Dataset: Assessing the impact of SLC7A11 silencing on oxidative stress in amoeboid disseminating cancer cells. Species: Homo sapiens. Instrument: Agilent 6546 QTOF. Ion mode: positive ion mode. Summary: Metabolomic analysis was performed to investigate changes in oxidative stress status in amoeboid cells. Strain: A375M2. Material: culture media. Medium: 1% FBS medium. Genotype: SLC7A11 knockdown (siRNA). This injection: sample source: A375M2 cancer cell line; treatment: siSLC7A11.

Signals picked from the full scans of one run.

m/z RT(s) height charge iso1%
214.001 267 1.8e4 - -
258.027 267 1.1e4 1 22
399.017 267 9.2e3 - -
381.906 267 9.0e3 - -
612.115 267 7.7e3 - -
170.029 267 6.8e3 - -
152.018 268 6.8e3 - -
514.074 268 6.7e3 - -
280.009 268 6.1e3 - -
452.943 269 1.2e4 - -
420.999 269 5.6e3 - -
171.112 271 1.3e4 - -
129.101 272 6.1e3 - -
246.933 272 5.9e3 - -
135.002 274 1.1e4 - -
267.143 275 1.7e4 1 21
264.897 275 8.7e3 - -
394.979 277 1.1e4 - -
258.880 277 6.9e3 - -
117.930 278 8.3e3 - -
144.047 278 6.3e3 - -
203.051 281 3.4e4 - -
294.140 281 1.1e4 - -
342.894 282 1.5e4 - -
348.911 285 8.6e3 - -
126.935 286 9.9e3 - -
252.864 286 6.5e3 - -
261.086 288 5.9e3 - -
326.917 293 7.2e3 - -
658.914 294 6.7e3 - -
312.103 296 1.1e4 - -
482.953 296 1.1e4 - -
167.091 296 6.7e3 - -
139.085 296 5.8e3 - -
304.948 297 1.8e4 - -
376.896 297 5.9e3 - -
157.096 298 3.4e4 - -
260.195 298 2.9e4 1 15
326.928 298 1.4e4 - -
132.065 298 6.2e3 - -
